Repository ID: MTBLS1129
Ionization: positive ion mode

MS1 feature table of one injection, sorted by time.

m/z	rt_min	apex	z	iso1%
608.582	4.07	1.0e4	-	-
612.390	4.07	7.4e3	-	-
608.183	4.07	6.9e3	-	-
762.709	4.07	6.7e3	-	-
751.700	4.07	6.1e3	-	-
613.377	4.07	6.0e3	-	-
608.784	4.07	4.9e3	-	-
609.172	4.07	4.0e3	-	-
772.472	4.07	1.9e4	-	-
621.985	4.07	1.7e4	-	-
770.984	4.07	1.6e4	2	149
772.223	4.07	1.3e4	2	117
617.185	4.07	1.3e4	-	-
621.195	4.07	1.2e4	-	-
616.986	4.07	1.0e4	-	-
618.179	4.07	8.6e3	-	-
520.823	4.07	6.7e3	-	-
617.589	4.07	6.2e3	-	-
617.977	4.07	5.5e3	-	-
810.602	4.07	4.5e3	-	-
520.168	4.07	4.5e3	-	-
512.196	4.07	3.7e3	-	-
781.989	4.08	2.2e4	2	125
630.790	4.08	1.8e4	1	41
761.461	4.08	1.6e4	-	-
622.782	4.08	1.4e4	-	-
622.379	4.08	1.4e4	-	-
625.994	4.08	1.3e4	-	-
617.389	4.08	1.2e4	-	-
528.161	4.08	1.2e4	3	88
528.330	4.08	1.1e4	3	54
772.976	4.08	8.8e3	-	-
527.671	4.08	8.1e3	-	-
626.983	4.08	7.6e3	-	-
525.657	4.08	6.3e3	-	-
627.184	4.08	6.1e3	-	-
773.712	4.08	6.0e3	-	-
626.785	4.08	5.6e3	-	-
521.655	4.08	4.4e3	-	-
629.802	4.08	2.4e4	-	-
794.486	4.08	2.1e4	-	-
783.482	4.08	2.0e4	-	-
783.227	4.08	1.8e4	2	97
794.231	4.08	1.4e4	2	119
631.584	4.08	1.3e4	-	-
626.193	4.08	1.3e4	-	-
529.156	4.08	1.2e4	-	-
629.997	4.08	1.1e4	-	-
760.977	4.08	9.2e3	-	-
527.506	4.08	9.2e3	-	-
625.791	4.08	9.1e3	-	-
630.991	4.08	8.5e3	-	-
520.989	4.08	8.2e3	-	-
784.717	4.08	7.3e3	-	-
760.581	4.08	7.1e3	-	-
532.173	4.08	6.9e3	-	-
536.327	4.08	6.7e3	-	-
626.396	4.08	6.4e3	-	-
525.493	4.08	6.4e3	-	-
535.668	4.09	2.0e4	1	44
792.994	4.09	2.0e4	2	128
639.597	4.09	1.9e4	-	-
793.748	4.09	1.5e4	-	-
634.800	4.09	1.3e4	-	-
638.804	4.09	1.3e4	-	-
534.842	4.09	1.2e4	3	59
536.496	4.09	1.1e4	-	-
795.731	4.09	1.0e4	-	-
543.338	4.09	8.6e3	3	117
534.679	4.09	8.4e3	3	154
783.975	4.09	8.1e3	2	82
532.831	4.09	7.1e3	-	-
648.602	4.09	7.0e3	-	-
635.199	4.09	6.8e3	-	-
644.594	4.09	6.4e3	-	-
635.989	4.09	6.0e3	-	-
633.587	4.09	4.7e3	-	-
651.395	4.09	4.7e3	-	-
647.410	4.09	2.6e4	-	-
648.400	4.09	2.1e4	1	43
804.001	4.09	1.9e4	-	-
543.007	4.09	1.9e4	-	-
542.181	4.09	1.8e4	3	67
647.610	4.09	1.4e4	-	-
640.394	4.09	1.4e4	-	-
643.604	4.09	1.4e4	-	-
535.501	4.09	1.3e4	3	108
643.803	4.09	1.3e4	-	-
543.836	4.09	1.1e4	3	55
634.999	4.09	1.1e4	-	-
542.014	4.09	1.0e4	3	143
540.165	4.09	1.0e4	-	-
643.399	4.09	8.9e3	-	-
532.006	4.09	8.9e3	-	-
536.005	4.09	8.7e3	-	-
539.512	4.09	8.3e3	-	-
539.345	4.09	8.2e3	-	-
639.797	4.09	8.0e3	-	-
806.475	4.09	7.7e3	-	-
640.592	4.09	7.5e3	-	-
532.662	4.09	6.3e3	3	110
644.005	4.09	6.2e3	-	-
811.006	4.09	5.9e3	-	-
550.344	4.10	2.7e4	3	53
805.238	4.10	2.6e4	2	75
549.520	4.10	2.4e4	2	39
816.500	4.10	2.1e4	-	-
549.687	4.10	2.1e4	-	-
550.177	4.10	2.0e4	3	106
657.210	4.10	2.0e4	-	-
648.996	4.10	1.7e4	-	-
542.839	4.10	1.7e4	3	106
816.250	4.10	1.6e4	2	105
652.409	4.10	1.6e4	-	-
649.196	4.10	1.5e4	-	-
546.679	4.10	1.4e4	3	58
657.602	4.10	1.4e4	-	-
656.415	4.10	1.4e4	-	-
652.611	4.10	1.2e4	-	-
549.351	4.10	1.2e4	2	100
551.004	4.10	1.2e4	3	120
547.339	4.10	1.0e4	3	104
816.017	4.10	9.4e3	-	-
540.001	4.10	8.5e3	3	78
658.201	4.10	8.1e3	-	-
652.206	4.10	8.1e3	-	-
653.402	4.10	7.9e3	-	-
758.571	4.10	7.6e3	-	-
546.516	4.10	6.6e3	3	143
723.451	4.10	4.8e3	-	-
556.857	4.10	2.4e4	3	62
827.505	4.10	2.1e4	2	51
666.013	4.10	2.1e4	-	-
557.511	4.10	2.1e4	3	125
666.604	4.10	2.1e4	-	-
826.012	4.10	1.9e4	2	159
551.173	4.10	1.7e4	-	-
665.221	4.10	1.4e4	-	-
827.256	4.10	1.3e4	2	137
554.185	4.10	1.3e4	-	-
547.506	4.10	1.2e4	-	-
554.678	4.10	1.0e4	3	106
816.999	4.10	1.0e4	-	-
555.671	4.10	8.3e3	-	-
544.660	4.10	7.6e3	-	-
555.171	4.10	7.1e3	-	-
552.166	4.10	6.7e3	-	-
560.675	4.10	6.4e3	-	-
800.244	4.10	6.0e3	-	-
679.423	4.10	5.6e3	-	-
838.512	4.11	2.0e4	2	57
556.688	4.11	1.7e4	3	148
558.015	4.11	1.5e4	3	85
666.806	4.11	1.5e4	-	-
661.215	4.11	1.4e4	-	-
666.405	4.11	1.4e4	-	-
554.021	4.11	1.3e4	-	-
674.025	4.11	1.3e4	-	-
670.221	4.11	1.1e4	-	-
661.417	4.11	1.1e4	-	-
666.214	4.11	9.0e3	-	-
675.019	4.11	8.2e3	-	-
671.010	4.11	8.1e3	-	-
559.173	4.11	8.0e3	-	-
839.750	4.11	7.7e3	-	-
575.184	4.11	7.7e3	-	-
239.969	4.11	7.6e3	-	-
662.204	4.11	7.5e3	-	-
839.997	4.11	6.2e3	-	-
573.186	4.12	2.4e4	-	-
564.852	4.12	2.3e4	3	148
564.028	4.12	2.0e4	3	150
565.355	4.12	1.8e4	2	104
674.817	4.12	1.8e4	-	-
848.029	4.12	1.8e4	2	143
837.022	4.12	1.8e4	2	157
561.528	4.12	1.7e4	-	-
565.679	4.12	1.7e4	3	96
562.180	4.12	1.5e4	-	-
682.834	4.12	1.4e4	-	-
675.611	4.12	1.4e4	-	-
670.022	4.12	1.4e4	-	-
561.355	4.12	1.3e4	3	72
678.823	4.12	1.1e4	-	-
566.182	4.12	1.1e4	-	-
562.014	4.12	1.0e4	3	121
683.823	4.12	9.7e3	-	-
679.026	4.12	9.5e3	-	-
561.189	4.12	8.6e3	2	111
850.752	4.12	7.0e3	-	-
568.180	4.12	6.6e3	-	-
682.030	4.12	2.6e4	-	-
683.023	4.12	2.3e4	-	-
573.019	4.12	2.0e4	3	93
571.365	4.12	2.0e4	2	105
849.519	4.12	1.9e4	2	60
684.217	4.12	1.8e4	-	-
683.623	4.12	1.7e4	-	-
580.195	4.12	1.5e4	-	-
572.036	4.12	1.5e4	-	-
568.690	4.12	1.5e4	3	78
576.856	4.12	1.4e4	3	61
569.519	4.12	1.3e4	-	-
838.262	4.12	1.3e4	2	144
573.519	4.12	1.2e4	-	-
670.014	4.12	1.1e4	-	-
566.672	4.12	9.8e3	1	56
582.686	4.12	9.3e3	-	-
568.531	4.12	9.0e3	3	142
670.417	4.12	7.1e3	-	-
566.513	4.12	5.0e3	-	-
701.034	4.13	2.7e4	1	43
691.829	4.13	2.6e4	1	39
691.439	4.13	2.6e4	-	-
690.837	4.13	2.5e4	-	-
578.704	4.13	2.4e4	2	104
859.034	4.13	2.3e4	2	109
860.522	4.13	2.3e4	2	58
580.522	4.13	2.2e4	3	56
576.032	4.13	1.8e4	-	-
871.531	4.13	1.8e4	2	66
849.765	4.13	1.7e4	-	-
576.198	4.13	1.7e4	-	-
580.360	4.13	1.6e4	-	-
693.021	4.13	1.6e4	-	-
583.196	4.13	1.2e4	-	-
696.435	4.13	1.2e4	-	-
691.637	4.13	1.1e4	-	-
584.026	4.13	1.1e4	3	108
687.627	4.13	1.0e4	-	-
701.432	4.13	1.0e4	-	-
687.830	4.13	9.6e3	-	-
569.353	4.13	9.1e3	3	153
577.683	4.13	7.6e3	-	-
692.627	4.13	7.2e3	-	-
760.585	4.13	6.6e3	-	-
575.679	4.13	6.3e3	-	-
709.839	4.13	2.7e4	1	42
870.289	4.13	2.6e4	2	63
700.242	4.13	2.4e4	-	-
587.369	4.13	2.4e4	-	-
699.640	4.13	2.3e4	-	-
587.861	4.13	1.9e4	3	78
692.425	4.13	1.9e4	1	43
590.705	4.13	1.8e4	3	65
583.540	4.13	1.8e4	-	-
701.234	4.13	1.7e4	1	41
587.694	4.13	1.7e4	3	112
870.043	4.13	1.4e4	2	168
701.828	4.13	1.4e4	-	-
576.689	4.13	1.3e4	3	115
860.271	4.13	1.2e4	2	165
700.440	4.13	1.2e4	-	-
579.366	4.13	1.2e4	-	-
882.291	4.13	1.1e4	2	127
591.531	4.13	1.1e4	-	-
696.633	4.13	9.8e3	-	-
705.242	4.13	8.2e3	-	-
597.695	4.13	7.3e3	-	-
585.188	4.13	6.9e3	-	-
584.687	4.13	5.2e3	-	-
709.049	4.14	2.4e4	-	-
595.200	4.14	2.3e4	3	54
892.549	4.14	2.3e4	1	63
600.715	4.14	2.3e4	3	172
881.299	4.14	2.3e4	2	70
593.377	4.14	2.3e4	2	99
700.633	4.14	2.2e4	1	45
709.439	4.14	2.0e4	1	49
708.445	4.14	1.9e4	-	-
590.870	4.14	1.7e4	-	-
882.538	4.14	1.6e4	-	-
594.046	4.14	1.6e4	-	-
584.193	4.14	1.4e4	-	-
881.046	4.14	1.4e4	2	170
718.053	4.14	1.1e4	-	-
591.363	4.14	1.0e4	3	142
893.058	4.14	8.4e3	-	-
590.546	4.14	8.1e3	-	-
603.195	4.14	8.0e3	-	-
714.448	4.14	7.6e3	-	-
883.784	4.14	7.3e3	-	-
857.239	4.14	7.1e3	-	-
597.875	4.14	6.6e3	-	-
299.113	4.14	5.8e3	-	-
892.305	4.14	2.3e4	2	73
717.853	4.14	2.2e4	-	-
718.238	4.14	1.9e4	1	52
717.249	4.14	1.9e4	-	-
710.039	4.14	1.6e4	-	-
598.047	4.14	1.5e4	-	-
598.210	4.14	1.5e4	-	-
602.368	4.14	1.5e4	3	146
606.203	4.14	1.3e4	-	-
892.051	4.14	1.2e4	2	167
709.247	4.14	1.1e4	-	-
599.037	4.14	1.1e4	-	-
601.381	4.14	1.1e4	-	-
988.879	4.14	1.0e4	-	-
893.295	4.14	9.8e3	-	-
705.441	4.14	9.1e3	-	-
599.698	4.14	8.9e3	-	-
604.698	4.14	8.6e3	-	-
714.244	4.14	8.5e3	-	-
596.194	4.14	8.3e3	-	-
612.205	4.14	7.7e3	-	-
987.703	4.14	6.6e3	-	-
608.880	4.15	2.6e4	3	149
727.248	4.15	2.4e4	-	-
718.643	4.15	2.4e4	-	-
608.056	4.15	2.3e4	3	160
903.563	4.15	2.2e4	-	-
727.448	4.15	2.0e4	1	46
736.053	4.15	1.9e4	-	-
609.874	4.15	1.8e4	3	76
726.660	4.15	1.7e4	-	-
904.552	4.15	1.6e4	2	59
718.844	4.15	1.5e4	-	-
726.054	4.15	1.5e4	-	-
612.719	4.15	1.4e4	3	77
727.646	4.15	1.1e4	-	-
728.242	4.15	1.1e4	-	-
904.303	4.15	9.8e3	2	140
610.704	4.15	9.7e3	1	56
714.046	4.15	9.4e3	-	-
737.048	4.15	9.2e3	-	-
598.870	4.15	9.1e3	3	93
606.373	4.15	8.5e3	-	-
722.848	4.15	7.2e3	-	-
933.836	4.15	6.8e3	-	-
916.304	4.15	6.8e3	-	-
612.040	4.15	6.6e3	-	-
727.853	4.15	6.3e3	-	-
735.262	4.15	2.6e4	-	-
735.062	4.15	2.5e4	-	-
617.213	4.15	2.1e4	-	-
903.317	4.15	2.1e4	2	77
735.461	4.15	1.9e4	-	-
736.254	4.15	1.8e4	-	-
914.320	4.15	1.7e4	2	97
914.571	4.15	1.7e4	-	-
615.391	4.15	1.6e4	-	-
616.062	4.15	1.5e4	-	-
727.050	4.15	1.5e4	-	-
925.323	4.15	1.5e4	2	83
753.859	4.15	1.3e4	1	41
735.853	4.15	1.3e4	1	53
736.453	4.15	1.3e4	-	-
620.064	4.15	1.2e4	2	41
734.859	4.15	1.1e4	-	-
617.549	4.15	1.1e4	-	-
745.257	4.15	1.1e4	-	-
903.058	4.15	1.1e4	1	83
726.859	4.15	9.6e3	-	-
613.543	4.15	9.2e3	-	-
735.664	4.15	9.0e3	-	-
612.561	4.15	8.3e3	-	-
925.077	4.15	7.8e3	-	-
619.210	4.15	7.8e3	-	-
728.042	4.15	7.3e3	-	-
606.554	4.15	6.7e3	-	-
626.712	4.15	6.6e3	-	-
613.376	4.15	6.4e3	3	166
740.457	4.15	6.1e3	-	-
614.710	4.15	5.7e3	-	-
723.256	4.15	5.7e3	-	-
623.553	4.16	2.6e4	3	121
743.867	4.16	2.2e4	-	-
744.069	4.16	2.1e4	-	-
624.718	4.16	1.8e4	-	-
622.727	4.16	1.8e4	-	-
744.861	4.16	1.8e4	-	-
745.058	4.16	1.7e4	-	-
925.575	4.16	1.6e4	-	-
936.331	4.16	1.6e4	2	66
744.269	4.16	1.4e4	-	-
915.806	4.16	1.3e4	-	-
915.558	4.16	1.3e4	-	-
255.942	4.16	1.2e4	-	-
617.042	4.16	1.2e4	3	131
744.665	4.16	1.1e4	-	-
754.065	4.16	1.1e4	-	-
743.668	4.16	1.0e4	-	-
623.394	4.16	9.8e3	-	-
627.566	4.16	9.5e3	-	-
737.247	4.16	9.3e3	-	-
620.879	4.16	8.5e3	-	-
627.222	4.16	7.5e3	2	122
744.467	4.16	7.3e3	-	-
745.851	4.16	7.1e3	-	-
620.708	4.16	7.0e3	3	124
933.673	4.16	6.8e3	-	-
621.709	4.16	6.6e3	-	-
635.390	4.16	5.3e3	3	137
630.892	4.16	2.0e4	3	148
761.677	4.16	1.8e4	-	-
753.663	4.16	1.6e4	-	-
753.869	4.16	1.5e4	-	-
947.586	4.16	1.3e4	-	-
631.888	4.16	1.2e4	3	89
